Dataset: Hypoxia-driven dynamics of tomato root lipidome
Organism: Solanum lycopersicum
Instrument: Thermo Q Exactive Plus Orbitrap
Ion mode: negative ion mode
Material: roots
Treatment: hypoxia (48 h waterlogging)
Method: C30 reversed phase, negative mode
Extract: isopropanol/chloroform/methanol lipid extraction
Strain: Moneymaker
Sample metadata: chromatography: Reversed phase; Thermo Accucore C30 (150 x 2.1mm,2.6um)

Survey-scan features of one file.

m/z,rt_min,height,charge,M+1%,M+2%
781.549,13.62,9.2e4,1,64,-
840.472,13.62,8.0e4,-,-,-
112.990,13.62,7.0e4,-,-,-
115.915,13.62,6.9e4,-,-,-
144.959,13.62,5.7e4,-,-,-
793.515,13.64,3.8e5,1,48,18
121.028,13.64,2.6e5,-,-,-
764.524,13.64,2.3e5,1,48,15
122.023,13.64,1.6e5,-,-,-
112.980,13.64,1.6e5,-,-,-
256.906,13.64,8.9e4,-,-,-
159.039,13.64,7.6e4,-,-,-
737.548,13.64,6.4e4,-,-,-
784.514,13.67,4.1e5,1,42,-
200.858,13.67,3.5e5,-,-,-
684.470,13.67,1.5e5,1,27,-
158.981,13.67,9.5e4,-,-,-
437.206,13.67,9.4e4,1,29,-
709.482,13.67,8.6e4,-,-,-
999.626,13.67,7.1e4,-,-,-
118.932,13.67,6.6e4,-,-,-
653.512,13.67,5.7e4,-,-,-
770.535,13.67,5.3e4,-,-,-
206.883,13.67,5.3e4,-,-,-
133.922,13.70,4.8e5,-,-,-
101.932,13.70,3.8e5,-,-,-
117.918,13.70,3.3e5,-,-,-
130.928,13.70,2.1e5,-,-,-
112.988,13.70,1.7e5,-,-,-
259.901,13.70,1.6e5,-,-,-
112.945,13.70,1.5e5,-,-,-
597.189,13.70,1.4e5,1,47,-
199.850,13.70,1.3e5,-,-,-
102.931,13.70,1.1e5,-,-,-
303.899,13.70,1.1e5,-,-,-
551.199,13.70,9.5e4,-,-,-
206.972,13.70,9.3e4,-,-,-
334.855,13.70,8.3e4,-,-,-
101.923,13.70,8.0e4,-,-,-
158.909,13.70,7.8e4,-,-,-
407.169,13.70,7.5e4,-,-,-
101.940,13.70,7.2e4,-,-,-
190.921,13.70,6.0e4,-,-,-
146.938,13.70,5.9e4,-,-,-
176.912,13.70,5.5e4,-,-,-
330.857,13.70,5.0e4,-,-,-
189.920,13.73,4.1e5,-,-,-
114.933,13.73,3.6e5,-,-,-
118.923,13.73,3.0e5,-,-,-
100.925,13.73,3.0e5,-,-,-
145.930,13.73,2.6e5,-,-,-
643.179,13.73,2.3e5,1,49,-
226.978,13.73,1.9e5,-,-,-
160.917,13.73,1.5e5,-,-,-
218.878,13.73,1.1e5,-,-,-
342.855,13.73,1.0e5,-,-,-
159.893,13.73,9.4e4,-,-,-
115.915,13.73,7.8e4,-,-,-
156.894,13.73,7.4e4,-,-,-
115.959,13.73,6.8e4,-,-,-
164.894,13.73,6.3e4,-,-,-
161.893,13.73,5.8e4,-,-,-
160.990,13.73,5.5e4,-,-,-
142.928,13.75,3.9e5,-,-,-
118.926,13.75,2.1e5,-,-,-
131.914,13.75,1.9e5,1,15,-
162.892,13.75,1.3e5,-,-,-
213.910,13.75,1.1e5,-,-,-
336.856,13.75,1.0e5,-,-,-
160.934,13.75,1.0e5,-,-,-
201.858,13.75,9.7e4,-,-,-
341.858,13.75,8.5e4,-,-,-
786.525,13.75,7.7e4,1,53,-
210.916,13.75,6.2e4,-,-,-
333.856,13.75,6.2e4,-,-,-
335.856,13.75,5.9e4,-,-,-
257.908,13.75,5.9e4,-,-,-
338.858,13.75,5.2e4,-,-,-
112.945,13.78,1.6e5,-,-,-
134.921,13.78,1.2e5,-,-,-
173.925,13.78,1.2e5,-,-,-
128.927,13.78,1.1e5,-,-,-
819.530,13.78,1.1e5,1,54,-
117.924,13.78,1.1e5,-,-,-
118.935,13.78,1.1e5,-,-,-
180.973,13.78,8.4e4,1,20,-
160.892,13.78,8.3e4,-,-,-
158.910,13.78,8.2e4,-,-,-
134.926,13.78,6.3e4,-,-,-
157.900,13.78,6.1e4,-,-,-
228.906,13.78,5.2e4,-,-,-
145.050,13.81,3.7e5,-,-,-
112.998,13.81,8.3e4,-,-,-
774.574,13.83,8.6e4,-,-,-
764.546,13.86,2.6e5,1,41,-
870.549,13.88,5.4e4,-,-,-
836.581,13.89,6.1e4,1,53,-
761.525,13.90,2.1e5,-,-,-
742.536,13.90,7.8e4,-,-,-
951.491,13.94,8.4e4,-,-,-
756.519,13.95,2.1e5,1,48,-
801.827,13.96,5.1e4,1,41,-
116.920,14.00,3.2e5,-,-,-
127.039,14.00,7.5e4,-,-,-
592.435,14.00,7.1e4,-,-,-
952.492,14.00,5.7e4,-,-,-
770.535,14.04,7.0e4,-,-,-
612.522,14.04,5.6e4,1,55,-
891.545,14.07,1.6e5,1,40,15
106.848,14.07,9.3e4,-,-,-
767.531,14.07,8.5e4,1,41,-
937.536,14.07,5.8e4,-,-,-
610.505,14.10,9.9e4,1,40,-
797.543,14.10,9.3e4,1,45,-
112.989,14.10,7.3e4,-,-,-
743.487,14.15,9.2e4,1,39,-
127.039,14.15,8.8e4,-,-,-
790.561,14.18,4.7e5,1,45,15
146.922,14.18,2.5e5,-,-,-
717.472,14.18,2.3e5,1,45,-
529.532,14.18,1.9e5,-,-,-
592.529,14.18,8.7e4,1,46,-
840.577,14.20,8.0e4,1,43,-
397.369,14.23,3.0e5,1,26,-
565.510,14.23,1.6e5,1,43,33
642.520,14.25,2.0e5,-,-,-
600.521,14.25,1.9e5,1,40,-
530.535,14.25,7.2e4,-,-,-
687.522,14.25,6.5e4,-,-,-
112.945,14.27,1.2e5,-,-,-
668.509,14.27,8.8e4,1,47,-
987.627,14.30,2.3e5,1,71,18
812.546,14.30,1.7e5,1,41,-
112.980,14.30,1.4e5,-,-,-
786.574,14.30,1.3e5,1,40,-
688.512,14.30,6.7e4,-,-,-
735.519,14.30,5.5e4,1,50,-
580.495,14.32,2.6e5,1,38,-
158.967,14.32,5.8e4,-,-,-
212.910,14.35,4.3e5,-,-,-
697.482,14.35,3.0e5,1,39,13
114.933,14.35,2.3e5,-,-,-
258.901,14.35,2.2e5,-,-,-
118.923,14.35,1.7e5,-,-,-
226.978,14.35,1.3e5,-,-,-
694.474,14.35,9.2e4,-,-,-
102.931,14.35,7.6e4,-,-,-
160.917,14.35,7.4e4,-,-,-
648.483,14.35,7.3e4,1,40,-
158.981,14.35,7.0e4,-,-,-
173.925,14.35,7.0e4,-,-,-
437.206,14.35,6.6e4,-,-,-
889.642,14.35,6.5e4,1,50,-
158.968,14.35,6.4e4,-,-,-
696.470,14.35,6.4e4,-,-,-
101.940,14.35,6.2e4,-,-,-
213.910,14.35,6.1e4,-,-,-
551.199,14.35,5.8e4,-,-,-
128.927,14.35,5.7e4,-,-,-
341.858,14.35,5.7e4,-,-,-
146.927,14.35,5.7e4,-,-,-
407.169,14.35,5.1e4,-,-,-
722.507,14.38,4.2e5,-,-,-
861.550,14.38,2.0e5,1,56,17
807.531,14.38,1.5e5,1,60,-
643.179,14.38,1.3e5,1,43,-
200.858,14.38,1.1e5,-,-,-
597.189,14.38,8.3e4,1,42,-
342.855,14.38,6.7e4,-,-,-
145.926,14.38,5.6e4,-,-,-
160.935,14.38,5.3e4,-,-,-
159.039,14.38,5.2e4,-,-,-
676.493,14.41,6.7e4,1,40,-
796.598,14.43,1.0e5,-,-,-
598.505,14.43,8.1e4,1,40,-
112.998,14.43,6.1e4,-,-,-
455.375,14.46,9.9e4,1,28,-
723.510,14.49,1.1e5,1,27,-
714.456,14.52,1.2e5,-,-,-
713.901,14.52,5.6e4,1,42,-
134.893,14.54,2.0e5,-,-,-
814.434,14.54,1.9e5,1,55,19
863.438,14.54,1.4e5,1,50,-
781.573,14.54,1.0e5,1,46,16
224.880,14.54,8.2e4,-,-,-
136.890,14.54,8.1e4,-,-,-
862.440,14.54,6.1e4,-,-,-
854.592,14.57,1.5e5,1,53,18
187.888,14.60,7.2e4,-,-,-
782.496,14.60,6.0e4,-,-,-
313.079,14.62,7.2e4,-,-,-
239.060,14.62,6.5e4,-,-,-
165.040,14.64,9.6e4,-,-,-
127.039,14.64,9.1e4,-,-,-
112.980,14.64,8.5e4,-,-,-
823.535,14.64,6.3e4,1,29,-
112.945,14.66,1.0e5,-,-,-
112.981,14.66,1.0e5,-,-,-
112.998,14.66,5.3e4,-,-,-
778.561,14.67,1.0e5,1,50,16
113.024,14.71,5.4e4,-,-,-
773.534,14.75,3.1e5,1,49,14
702.508,14.76,1.1e5,1,45,12
112.998,14.76,6.4e4,-,-,-
965.506,14.76,5.4e4,1,60,-
800.545,14.85,4.5e5,1,47,-
111.007,14.85,5.4e4,-,-,-
248.960,14.87,6.0e4,-,-,-
566.479,14.88,1.9e5,1,39,-
854.592,14.88,9.0e4,-,-,-
811.559,14.91,6.8e4,-,-,-
987.626,14.93,2.0e5,1,52,20
113.023,14.96,2.3e5,-,-,-
804.576,14.96,1.0e5,1,41,15
145.050,14.98,3.6e5,-,-,-
601.343,14.98,5.7e4,-,-,-
708.546,15.01,1.7e5,-,-,-
158.967,15.04,7.0e4,-,-,-
112.990,15.04,5.8e4,-,-,-
837.574,15.09,1.7e5,1,50,20
614.537,15.09,6.0e4,-,-,-
821.547,15.09,5.7e4,-,-,-
682.524,15.09,5.6e4,-,-,-
766.540,15.11,5.0e5,1,45,15
112.980,15.11,1.7e5,-,-,-
113.024,15.11,1.6e5,-,-,-
342.855,15.11,1.4e5,-,-,-
695.466,15.11,8.8e4,-,-,-
407.169,15.11,8.7e4,-,-,-
159.041,15.11,7.0e4,-,-,-
812.545,15.11,7.0e4,-,-,-
711.497,15.11,5.8e4,1,50,-
144.959,15.11,5.6e4,-,-,-
698.485,15.11,5.6e4,-,-,-
332.827,15.11,5.1e4,-,-,-
134.926,15.11,5.1e4,-,-,-
799.558,15.14,1.1e5,1,50,-
127.039,15.14,9.7e4,-,-,-
158.981,15.14,8.8e4,-,-,-
101.923,15.14,8.3e4,-,-,-
731.487,15.14,7.8e4,1,53,-
115.959,15.14,7.0e4,-,-,-
160.990,15.14,6.8e4,-,-,-
115.915,15.14,5.1e4,-,-,-
200.858,15.17,2.9e5,-,-,-
226.978,15.17,2.0e5,-,-,-
551.199,15.17,1.4e5,1,24,-
160.917,15.17,1.3e5,-,-,-
259.901,15.17,1.2e5,-,-,-
199.850,15.17,1.1e5,-,-,-
341.857,15.17,1.0e5,-,-,-
594.511,15.17,9.3e4,1,38,-
160.935,15.17,7.5e4,-,-,-
256.906,15.17,7.3e4,-,-,-
201.858,15.17,7.2e4,-,-,-
333.856,15.17,6.3e4,-,-,-
159.039,15.17,6.2e4,-,-,-
334.855,15.17,6.1e4,-,-,-
708.488,15.17,5.8e4,1,72,-
662.499,15.17,5.6e4,-,-,-
629.127,15.17,5.5e4,1,42,-
330.857,15.17,5.2e4,-,-,-
975.627,15.17,5.1e4,1,64,-
117.918,15.19,4.0e5,-,-,-
134.893,15.19,3.3e5,-,-,-
597.189,15.19,2.0e5,1,50,-
134.921,15.19,1.3e5,-,-,-
158.968,15.19,1.1e5,-,-,-
158.969,15.19,1.1e5,-,-,-
145.926,15.19,9.6e4,-,-,-
118.935,15.19,9.5e4,-,-,-
303.899,15.19,9.2e4,-,-,-
336.856,15.19,9.1e4,-,-,-
115.915,15.19,8.3e4,-,-,-
118.931,15.19,7.9e4,-,-,-
180.973,15.19,7.5e4,-,-,-
112.998,15.19,7.2e4,-,-,-
128.927,15.19,7.1e4,-,-,-
115.961,15.19,6.1e4,-,-,-
643.179,15.22,2.7e5,1,53,-
112.980,15.22,1.7e5,-,-,-
102.931,15.22,8.6e4,-,-,-
726.499,15.22,6.5e4,1,59,-
115.923,15.22,5.2e4,-,-,-
158.908,15.25,6.2e4,-,-,-
115.878,15.25,5.5e4,-,-,-
146.922,15.27,2.4e5,-,-,-
612.521,15.27,7.8e4,-,-,-
519.405,15.27,7.1e4,-,-,-
812.581,15.30,8.2e4,1,54,-
828.449,15.32,6.0e4,1,49,-
877.453,15.34,9.7e4,1,58,-
384.263,15.34,7.2e4,-,-,-
778.561,15.36,1.8e5,1,48,16
773.534,15.36,1.5e5,1,50,15
600.522,15.36,5.2e4,-,-,-
567.382,15.41,3.5e5,1,40,29
702.509,15.41,2.1e5,1,46,-
951.513,15.41,1.4e5,1,94,44
770.535,15.41,7.0e4,1,40,-
954.660,15.44,2.0e5,1,54,21
136.890,15.44,1.2e5,-,-,-
766.540,15.44,1.1e5,-,-,-
937.611,15.44,9.2e4,1,51,-
157.900,15.44,7.4e4,-,-,-
258.901,15.46,4.9e5,-,-,-
213.910,15.46,1.1e5,-,-,-
199.850,15.46,9.9e4,-,-,-
228.906,15.46,7.5e4,-,-,-
336.856,15.46,7.4e4,-,-,-
201.858,15.46,5.7e4,-,-,-
333.856,15.46,5.6e4,-,-,-
330.857,15.46,5.6e4,-,-,-
761.534,15.49,4.0e5,1,49,16
582.511,15.49,1.5e5,1,41,-
112.945,15.49,1.5e5,-,-,-
112.980,15.49,1.4e5,-,-,-
696.490,15.49,8.3e4,-,-,-
176.912,15.49,7.7e4,-,-,-
112.997,15.49,7.2e4,-,-,-
210.916,15.49,5.6e4,-,-,-
113.024,15.54,1.3e5,-,-,-
146.923,15.57,2.5e5,-,-,-
523.356,15.57,1.2e5,1,37,31
842.592,15.60,3.3e5,1,48,14
551.199,15.65,2.1e5,1,29,-
601.344,15.67,3.7e5,1,38,65
787.552,15.67,5.6e4,-,-,-
963.627,15.70,4.5e5,1,58,21
788.547,15.70,1.0e5,1,52,-
863.566,15.70,6.9e4,1,40,-
715.337,15.70,6.4e4,1,47,75
112.945,15.72,1.6e5,-,-,-
825.574,15.74,3.2e5,1,46,15
587.469,15.74,2.2e5,1,48,11
113.023,15.80,2.2e5,-,-,-
593.352,15.80,1.1e5,1,44,-
597.189,15.82,2.4e5,-,-,-
800.545,15.82,7.2e4,1,43,-
479.374,15.82,6.6e4,-,-,-
607.458,15.82,5.0e4,1,42,-
112.980,15.85,2.0e5,-,-,-
989.642,15.93,1.7e5,1,59,30
112.998,15.93,8.3e4,-,-,-
894.608,15.93,5.2e4,1,72,-
117.918,15.96,3.1e5,-,-,-
690.508,15.96,2.3e5,1,36,-
173.925,15.96,1.3e5,-,-,-
749.534,15.98,3.5e5,1,43,10
190.888,15.98,1.5e5,-,-,-
644.181,15.98,1.3e5,1,38,-
102.931,15.98,1.2e5,-,-,-
206.972,15.98,1.1e5,-,-,-
184.889,15.98,1.1e5,-,-,-
160.892,15.98,1.1e5,-,-,-
101.940,15.98,9.6e4,-,-,-
158.981,15.98,8.4e4,-,-,-
115.915,15.98,7.8e4,-,-,-
158.990,15.98,6.5e4,-,-,-
146.938,15.98,6.4e4,-,-,-
629.127,15.98,6.4e4,1,57,-
216.879,16.01,1.9e5,-,-,-
673.482,16.01,1.1e5,-,-,-
119.923,16.01,5.8e4,-,-,-
144.959,16.01,5.8e4,-,-,-
115.941,16.01,5.6e4,-,-,-
145.050,16.04,3.7e5,-,-,-
145.930,16.04,3.5e5,-,-,-
220.877,16.04,2.3e5,-,-,-
199.850,16.04,2.0e5,-,-,-
259.901,16.04,2.0e5,-,-,-
112.944,16.04,1.5e5,-,-,-
221.878,16.04,1.2e5,-,-,-
437.206,16.04,1.1e5,1,34,-
159.893,16.04,1.1e5,-,-,-
101.923,16.04,1.1e5,-,-,-
160.990,16.04,9.1e4,-,-,-
158.909,16.04,8.2e4,-,-,-
770.571,16.04,5.9e4,1,54,-
115.923,16.04,5.7e4,-,-,-
144.929,16.04,5.2e4,-,-,-
116.886,16.04,5.0e4,-,-,-
260.899,16.04,5.0e4,-,-,-
114.933,16.07,4.1e5,-,-,-
226.978,16.07,4.0e5,-,-,-
134.893,16.07,3.8e5,-,-,-
303.899,16.07,1.7e5,1,20,-
213.910,16.07,1.5e5,-,-,-
336.856,16.07,1.3e5,-,-,-
136.890,16.07,1.2e5,-,-,-
160.935,16.07,1.1e5,-,-,-
156.894,16.07,1.1e5,-,-,-
158.981,16.07,1.0e5,-,-,-
158.969,16.07,9.3e4,-,-,-
334.855,16.07,9.1e4,-,-,-
201.859,16.07,9.0e4,-,-,-
583.136,16.07,8.7e4,1,38,-
210.916,16.07,8.5e4,-,-,-
330.857,16.07,8.0e4,-,-,-
157.900,16.07,7.6e4,-,-,-
